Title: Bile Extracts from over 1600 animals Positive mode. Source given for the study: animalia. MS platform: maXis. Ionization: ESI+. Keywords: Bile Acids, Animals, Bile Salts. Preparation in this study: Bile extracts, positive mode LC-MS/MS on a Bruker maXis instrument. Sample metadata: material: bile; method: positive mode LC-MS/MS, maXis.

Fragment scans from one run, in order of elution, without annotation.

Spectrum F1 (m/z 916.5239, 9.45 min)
914.7029 5
914.6479 11
914.5917 9
913.6481 19
849.5504 6
825.5081 7
788.5172 8
782.5636 15
782.4904 6
781.8755 5
781.5499 64
781.4179 7
781.3624 7
780.5522 100
746.5159 6
731.5404 5
723.5046 6
722.4787 22
722.3999 7
721.4745 71
721.3262 8
598.4883 26
598.4520 10
597.4736 31
576.5111 15
575.5145 16
575.4901 15
541.0174 5
465.2367 7
351.2961 5
278.0669 7
266.1700 7
236.0045 5
223.9534 6
146.9794 39
133.0810 5

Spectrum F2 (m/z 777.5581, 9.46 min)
777.5673 20
775.5859 11
774.5422 5
732.4889 3
731.4980 4
722.4835 12
722.3824 2
721.4769 52
721.3562 7
598.4873 26
597.4827 90
597.3307 4
576.4962 8
575.5011 36
502.3093 3
465.2348 7
441.2336 4
437.3196 5
410.2223 2
409.2232 6
409.1851 4
389.2940 3
386.2751 5
386.2460 3
385.2583 3
239.2381 6
184.0721 30
164.9942 9
164.0069 5
146.9804 100
133.0963 2
125.0028 2
123.1159 4
120.9554 3
109.1018 6
95.0841 3

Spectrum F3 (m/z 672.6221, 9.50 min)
672.6237 100
670.5723 3
669.5164 2
617.0286 2
605.4428 2
184.0764 7
169.0452 2
166.0698 2
156.9922 2
119.0657 2
95.0832 2

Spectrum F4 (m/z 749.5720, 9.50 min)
749.5735 100
747.5496 18
747.4664 8
746.5319 9
745.5518 3
694.5104 4
613.4688 5
611.5274 3
610.5359 3
608.5168 3
604.5330 3
493.3509 5
479.8999 3
465.2128 3
410.2888 3
389.3086 10
368.2482 8
367.2474 40
366.2015 3
365.2304 8
362.1751 3
361.2607 4
353.2298 5
335.2062 3
320.2228 3
279.2687 3
261.1071 2
227.0859 3
195.0779 3
184.0747 13
184.0452 5
146.9769 4
145.9998 4
135.1066 3
131.0740 3
121.1067 5

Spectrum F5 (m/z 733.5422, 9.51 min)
733.5327 26
731.5885 4
731.5263 6
731.4732 3
673.6329 3
672.6228 2
353.2274 5
351.2107 7
351.1670 2
346.2007 2
185.0789 10
184.0724 100
184.0231 2
125.0022 3

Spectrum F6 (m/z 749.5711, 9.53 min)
749.5639 100
747.5527 16
746.5386 3
746.4144 2
745.5569 3
693.5049 2
691.5347 2
611.5166 2
605.5555 3
604.5394 2
604.5041 2
494.3559 2
466.3143 3
465.3117 2
405.3107 2
390.3109 3
389.3072 9
369.3444 2
368.2459 5
368.2026 2
367.2451 28
367.1548 2
366.2275 2
365.2315 8
365.1888 2
362.2555 2
361.2787 4
349.2041 2
335.2114 2
313.2787 2
184.0719 4
159.1201 2
146.9816 2
121.1038 2
119.0870 2
95.0813 2

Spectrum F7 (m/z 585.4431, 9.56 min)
585.4503 100
583.5114 4
538.4171 4
529.3912 9
529.3652 6
453.2642 7
223.1491 4

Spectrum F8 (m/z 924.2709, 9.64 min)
921.6840 6
788.5057 14
446.1216 6
445.1273 9
431.0820 12
430.0903 9
429.0887 32
375.0924 8
374.0799 9
373.0783 26
372.1033 11
371.0926 43
371.0421 6
361.0297 14
360.0215 12
359.0281 56
357.0661 26
356.0646 32
356.0115 6
355.0714 100
303.0255 13
301.0590 11
300.0595 11
299.0616 46
298.0844 8
297.0799 13
285.9936 9
285.0089 28
239.0936 21
226.9515 7
226.9366 7
225.0438 15
225.0106 6
223.0650 24
184.0735 11
167.0565 18

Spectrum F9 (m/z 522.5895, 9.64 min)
522.5970 100
520.4658 4
453.2581 14
437.1990 4
417.0271 4
407.0978 4
298.3525 6
271.3132 4
270.3169 7
270.2947 7
216.9236 4
209.1089 4
160.9481 4
142.9362 5

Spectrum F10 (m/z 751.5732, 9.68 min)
749.5613 78
748.5414 24
748.4643 11
695.4750 15
695.4368 13
694.5088 15
694.4674 17
580.4208 10
571.4631 50
570.5201 26
549.4917 33
493.3514 9
389.3050 40
369.3580 12
369.2380 14
368.2464 34
367.2413 100
365.2278 19
365.1891 15
365.1635 12
364.2456 13
361.2668 32
333.1877 10
319.2140 10
305.2706 10
294.2845 12
266.2845 19
256.2139 9
184.0742 11
164.0068 9
161.1307 11
146.9837 24
145.9978 12
121.0952 11
119.0860 14
95.0906 13

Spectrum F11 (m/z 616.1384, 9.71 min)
616.1362 100
421.9706 11
421.0030 8
420.9585 15
419.9993 7
376.0745 10
361.0231 11
359.0579 9
358.0620 21
357.0670 35
356.0571 16
355.0679 18
347.9399 7
305.0227 14
304.0181 9
303.0212 8
302.0608 27
301.0533 23
300.0580 9
299.0655 11
287.9993 11
287.0086 17
286.9863 18
286.0082 22
284.9972 13
284.0318 10
270.9767 7
240.0918 17
239.0938 20
233.0758 10
227.0447 7
225.0428 10
169.0413 16
168.0567 10
167.0567 35
149.0332 7

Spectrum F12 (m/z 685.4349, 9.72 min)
685.4336 100
683.4359 4

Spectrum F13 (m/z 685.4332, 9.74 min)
685.4329 100
683.4341 1

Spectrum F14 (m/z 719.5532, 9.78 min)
719.5575 60
717.5277 36
717.4315 5
716.5234 2
663.4348 3
608.4588 2
607.4046 2
579.5164 3
578.5204 5
578.4254 2
577.5125 11
552.3187 5
551.3275 9
495.2648 10
439.2050 2
423.9697 2
411.3615 2
397.2632 3
383.2935 2
377.2707 2
337.2338 7
337.2028 3
336.2183 17
335.2157 100
333.1969 6
332.1880 2
323.2646 2
225.1126 4
201.1499 2
184.0721 8
121.0868 3
121.0696 2
117.0691 3
115.0812 2
111.0670 2
95.0774 2

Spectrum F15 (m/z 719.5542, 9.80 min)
719.5550 63
717.6577 4
717.5363 100
717.3287 3
664.4531 3
663.4396 3
617.4684 3
607.3752 4
578.5310 7
577.5135 17
551.3378 3
551.1833 3
496.2637 3
495.2542 3
405.3088 3
363.1749 2
351.1422 3
337.2183 3
336.2186 19
336.1850 4
335.2154 67
334.2131 3
333.1975 8
323.1209 3
319.2157 3
308.2983 2
265.2529 5
239.2386 3
236.1252 2
184.0708 6
150.0919 2
149.0257 2

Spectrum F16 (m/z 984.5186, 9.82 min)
982.7227 9
812.5173 10
804.4775 6
788.5535 5
788.4964 6
782.5505 12
781.5440 45
780.5439 100
780.4520 15
723.4410 6
722.4894 15
721.4763 44
721.3825 9
687.5153 6
598.4929 8
597.4860 21
575.4943 6
335.2300 7
321.1629 6
294.9445 10
243.1004 6
226.9509 11
216.9250 10
158.9669 10
146.9828 17

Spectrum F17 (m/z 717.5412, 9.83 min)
717.5409 100
715.5909 2
715.4895 5
715.4128 1
714.6154 1
714.5269 1
589.4885 2
578.5261 3
577.5173 8
577.4775 2
577.4188 3
491.3264 2
406.3029 1
405.3075 3
339.2736 1
337.2527 1
337.2019 2
336.2165 9
335.2157 51
333.1943 4
307.1199 1
265.2477 1
239.2232 1
235.1285 2
225.0491 1
189.1579 1
184.0706 3
147.0771 1

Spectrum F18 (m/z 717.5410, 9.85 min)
717.5404 100
715.6339 1
715.5240 8
715.4045 1
714.6735 1
617.4634 1
603.4322 1
579.4458 2
578.5323 3
577.5140 5
577.3762 1
575.4997 2
430.9215 1
423.3322 1
406.3277 2
405.3188 3
405.2495 1
351.1935 1
337.2295 2
336.2231 10
335.2157 55
335.1392 3
335.0997 2
333.1974 5
313.2769 2
308.2765 2
301.2197 1
265.2386 2
184.0742 5
149.1329 2
95.0863 2

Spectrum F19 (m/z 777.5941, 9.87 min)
777.5934 43
775.5560 7
775.4985 4
774.5710 2
732.5091 2
731.4814 5
722.4832 13
721.4777 41
718.5377 3
633.5131 3
598.4849 16
598.3821 3
597.4830 75
576.5008 9
575.5004 31
478.3288 3
465.2292 6
396.2717 3
395.2756 10
393.2792 2
393.2086 2
389.3045 4
335.2211 2
279.2548 3
263.2378 3
239.2363 3
184.0750 17
164.9909 4
164.0069 4
146.9811 100

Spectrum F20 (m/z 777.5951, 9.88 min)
777.5938 49
775.5621 8
774.5408 2
732.4910 2
731.4777 4
722.4713 14
721.4748 47
721.2933 2
633.5259 3
598.4854 18
597.4812 71
597.3463 3
576.5015 13
575.5020 29
575.4313 9
524.3102 2
502.3260 3
491.2350 2
465.2379 7
463.2180 2
441.2445 4
409.2136 2
395.2766 14
389.2964 3
385.2829 2
307.3024 3
263.2308 5
239.2399 3
184.0736 15
164.9896 7
164.0099 8
146.9809 100
135.1128 2
123.1166 3
120.9642 5
105.0722 2

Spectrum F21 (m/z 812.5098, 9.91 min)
812.5148 100
780.5449 4
770.4756 4
769.4621 7
769.3750 4
753.4498 4
747.5062 4
746.6233 4
746.5509 4
745.5549 4
744.5737 4
673.5043 4
672.5968 6
625.4598 4
529.2558 4
528.2448 21
508.2692 9
486.2893 3
464.2223 9
463.2279 14
463.1653 5
443.2551 7
443.1847 5
350.2038 5
349.1871 8
329.2430 6
219.1508 4
185.9893 14
185.9703 4
185.0792 12
184.0734 85
184.0410 12
167.9745 17
164.0086 5
146.9808 4
142.9402 4

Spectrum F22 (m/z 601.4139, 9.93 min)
369.3515 5
259.2365 3
257.2289 3
235.0934 3
234.0744 16
233.2303 4
233.0731 100
232.9774 3
232.0133 3
207.2065 3
173.1358 5
165.1757 3
161.1272 9
158.9448 5
149.1344 4
147.1164 3
135.1084 6
133.0955 4
123.1093 3
121.1009 3
109.0972 8
107.9618 3
97.1011 3

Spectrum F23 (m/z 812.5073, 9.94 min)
812.5130 73
810.6077 4
810.4982 3
809.6169 4
809.5397 7
773.5112 4
757.4796 4
749.4920 4
745.5581 9
744.5374 4
673.6364 4
673.4899 6
672.6349 4
633.4395 3
631.5180 4
529.2481 3
528.2344 8
508.2510 4
504.2945 4
465.2274 6
464.1995 4
463.2142 15
443.2469 5
349.2161 14
329.2421 12
213.0782 3
200.9471 3
185.9909 7
185.9671 5
185.0723 8
184.0720 100
167.9758 25
164.0056 4
149.1193 3
146.9825 5
124.9988 3

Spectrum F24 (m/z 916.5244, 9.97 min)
914.6680 5
913.7181 4
850.6426 4
848.3799 4
788.5096 6
782.5456 14
782.4575 5
781.5486 51
781.4902 13
781.4169 9
780.5507 100
780.3645 7
777.5906 4
722.4730 32
721.4725 49
721.3075 5
600.4673 4
599.4542 6
598.4837 20
598.4478 11
597.4794 37
597.3889 5
577.5128 4
576.5033 5
575.4949 6
524.3083 4
506.2457 4
465.2295 6
443.2497 4
439.1894 4
349.1543 4
239.2276 4
226.9459 6
207.9709 4
164.9901 4
146.9807 73

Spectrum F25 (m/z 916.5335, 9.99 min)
914.6899 5
913.5992 4
789.5188 6
788.5091 6
785.4385 4
783.5277 5
782.5526 13
781.5542 55
781.4620 7
780.5533 100
780.4588 23
780.2909 4
746.4690 5
723.4678 4
723.3958 4
722.4886 19
722.4089 8
721.4799 61
721.3379 6
719.5584 7
599.4884 8
598.4878 18
598.4263 6
598.3651 4
597.4844 47
576.5101 16
575.4937 19
466.2160 4
465.2397 6
441.2297 4
282.1701 4
273.2549 4
237.2096 4
226.9537 4
164.9944 12
146.9809 90

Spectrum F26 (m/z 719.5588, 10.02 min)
719.5590 100
717.5443 12
702.5101 1
606.4542 1
593.4537 1
578.5232 2
578.4675 2
577.5168 4
577.3883 2
354.3121 1
351.2043 2
350.1918 1
349.2022 2
339.2833 1
337.2241 3
337.1897 1
336.2218 8
336.1868 3
335.2184 49
335.1339 2
334.2055 2
333.2010 6
333.1699 1
313.9673 1
311.0187 1
306.2202 1
239.2395 2
226.9506 1
195.0973 1
184.0727 2
158.9774 1
149.0985 1
109.1008 1
95.9886 1

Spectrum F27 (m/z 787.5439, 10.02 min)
785.5734 6
747.4929 28
747.3979 6
731.4975 8
729.4822 16
721.5690 9
721.5247 7
720.5694 22
720.5395 20
719.5640 64
718.5604 7
717.5482 17
651.5379 5
650.5154 18
649.5258 52
628.5154 9
627.5349 18
607.5103 6
506.2492 8
463.2267 5
441.2223 6
342.3127 5
341.3080 18
336.2343 6
335.2273 10
335.1563 5
186.0787 5
185.9873 13
185.0732 9
184.0711 100
182.0181 8
167.9671 6
164.0054 55
146.9837 14
124.0865 6
120.9643 14

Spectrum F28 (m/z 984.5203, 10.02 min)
982.7122 6
981.7155 5
916.6021 5
849.5518 6
848.5567 11
813.5258 6
812.4469 5
790.5267 5
788.4672 5
782.5714 13
781.5544 46
781.4581 6
780.5551 100
780.4428 8
780.4107 6
777.4664 4
723.4296 5
721.4828 34
721.3831 5
599.5208 6
598.4712 9
597.4846 26
597.4526 16
597.4037 5
575.4962 7
478.3223 5
372.0424 5
371.0616 5
149.9912 5
146.9823 11
146.9594 6

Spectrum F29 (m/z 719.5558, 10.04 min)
719.5584 100
717.5381 22
717.4326 3
717.3979 2
607.3978 2
605.3621 2
584.9720 2
579.5170 2
578.5398 4
577.5145 6
383.3339 2
369.3286 2
353.1794 2
351.2144 2
351.1768 2
349.1893 3
341.2943 2
337.2195 3
337.1880 2
336.2189 10
335.2190 62
335.1566 7
334.2130 2
333.2057 8
333.1563 2
333.1096 2
308.2910 2
306.1369 2
265.2546 4
226.9438 2
221.1127 2
196.9312 2
184.0707 8
175.1555 2
164.9133 2
135.1125 2

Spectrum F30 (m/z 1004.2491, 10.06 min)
1004.2549 100
1001.7774 4
1001.7247 3
812.5091 4
804.5468 5
799.4856 3
798.5035 4
797.5180 6
781.5552 3
780.5226 4
505.1018 3
446.1186 5
431.0783 8
430.0930 4
375.0772 3
374.0996 4
373.1003 6
372.0954 5
371.1020 6
362.0233 5
361.0200 9
360.0276 8
359.0154 8
358.0659 5
357.0714 15
356.0727 10
355.0673 21
302.0511 4
301.0594 3
300.0664 5
299.0671 6
285.0142 4
244.9571 4
226.0319 6
221.0851 5
146.9790 3

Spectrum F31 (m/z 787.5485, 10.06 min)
785.6725 5
783.5590 7
748.4924 11
747.4815 29
731.5061 6
730.5087 7
730.4750 6
729.4808 6
721.5648 7
720.5603 20
719.5485 31
718.5551 8
717.5477 14
650.5214 14
649.5148 66
649.3928 9
628.5471 8
627.5403 19
627.4982 9
605.5028 6
605.4695 6
506.2635 6
463.2246 16
443.2445 5
441.2434 5
342.3134 7
341.3063 8
279.2632 7
185.0809 17
185.0576 9
184.0733 100
167.9777 8
165.0028 5
164.0088 58
146.9812 23
120.9662 24

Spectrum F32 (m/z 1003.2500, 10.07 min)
1003.2488 100
1001.6865 4
797.5236 3
796.5174 4
781.5682 3
780.5406 5
447.1118 5
446.1221 5
445.1199 5
432.0833 4
431.0916 6
430.0928 6
429.0792 10
375.0723 3
374.0959 3
373.0768 7
372.1046 5
371.1029 10
361.0274 10
360.0390 9
359.9971 4
359.0315 9
358.0682 10
357.0670 13
356.0748 18
355.0698 30
301.0546 4
301.0233 3
300.0636 13
299.0569 11
298.0796 4
297.0812 6
239.0901 11
225.0476 4
223.0621 5
167.0582 5

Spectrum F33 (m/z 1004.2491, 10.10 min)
1004.2489 100
1001.7720 5
812.5220 7
804.5464 20
798.5323 5
796.5194 5
781.5838 5
780.5516 18
745.5160 5
721.4611 7
597.4966 5
445.1187 6
431.0954 6
373.1088 7
373.0546 4
372.1061 4
371.1027 9
361.0336 11
361.0039 6
360.0309 6
359.0345 6
358.0619 4
357.0842 6
357.0387 7
356.0434 7
355.0718 22
347.1490 4
337.1410 6
300.0612 5
299.0556 9
297.0700 4
239.0963 5
227.0427 4
221.0792 4
168.0618 5
167.0669 6

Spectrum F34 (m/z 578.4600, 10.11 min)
578.4543 27
369.1765 3
242.0005 3
239.0906 3
211.1105 12
210.1087 100
142.9413 5

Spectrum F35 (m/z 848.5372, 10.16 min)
846.8576 4
846.5703 4
792.6013 4
788.5574 7
788.5042 7
783.5348 4
782.5648 15
782.4840 5
782.4354 4
781.5563 35
780.5530 100
780.3693 5
779.6213 4
779.5706 4
723.4568 7
722.4879 26
722.4467 19
721.4834 60
721.3721 4
721.3093 4
721.2732 4
599.4826 7
598.4803 31
597.4816 59
597.4177 18
597.3704 4
597.3257 5
577.5223 4
576.5364 5
576.5059 6
575.5112 24
239.2390 4
164.9965 11
164.9676 5
146.9823 82
146.9526 6

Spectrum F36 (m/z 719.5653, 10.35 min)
717.6101 5
717.5393 20
716.5486 6
652.4639 6
651.5018 7
650.4416 7
578.5278 11
578.4716 5
577.5188 10
369.3501 5
354.2393 13
353.2302 100
353.1612 8
351.2043 22
351.1736 10
349.2160 10
349.1909 10
347.1873 6
336.2191 13
335.2180 45
335.1640 5
333.2070 7
331.1925 5
313.2453 5
311.0264 5
308.2427 5
265.2570 6
246.2283 5
184.0757 9
164.9184 7

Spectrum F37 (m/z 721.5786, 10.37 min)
721.5786 68
719.5590 23
719.4521 2
719.4142 2
718.5573 5
578.5138 2
577.5040 5
521.2231 2
453.2654 2
355.2297 2
354.2275 17
353.2308 100
353.1262 3
352.2196 3
351.2141 10
349.1945 3
336.2211 3
336.1914 3
335.2212 10
335.1529 2
239.2268 3
161.1353 3
147.1169 2

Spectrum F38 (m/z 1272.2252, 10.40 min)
1272.2242 100
1270.2582 4
1074.0892 5
1056.1115 3
1054.1425 3
968.0271 4
967.9634 3
879.9613 4
875.7679 3
864.9243 3
804.5536 3
796.5380 3
786.2240 3
781.5688 3
780.5606 7
780.5247 9
763.0388 3
760.0394 3
745.9817 3
609.9880 5
543.1434 3
420.0041 3
419.0378 3
417.0213 3
415.0417 3
373.0610 3
359.0302 3
355.0631 4
295.0972 3
241.0875 6
240.0945 7
239.0969 11
225.0417 5
168.0230 3
167.0560 11
146.9828 3

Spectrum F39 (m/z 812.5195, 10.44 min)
812.5195 86
809.6197 5
809.4992 5
809.3613 5
808.6114 7
771.4802 4
747.6022 7
746.5800 5
745.5799 6
695.4550 5
673.5040 8
653.5372 7
529.2546 5
528.2373 15
528.1841 9
508.2628 5
485.1765 5
464.2309 5
463.2224 16
443.2141 5
377.2455 6
349.2081 25
329.2417 6
295.0913 5
283.9862 6
274.9880 5
270.9942 5
270.9692 5
226.9542 5
224.0091 5
185.9900 20
185.0737 8
184.0723 100
167.9827 17
161.1445 6
146.9808 7

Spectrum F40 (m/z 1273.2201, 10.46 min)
1273.2258 100
1271.2224 87
1271.0548 19
1270.2352 6
1043.0660 5
969.0571 6
968.9874 4
848.5874 4
812.5085 4
781.5566 4
780.5720 6
780.5198 10
305.0200 4
245.9359 4
241.0909 5
240.0874 4
239.0907 10
226.9516 4
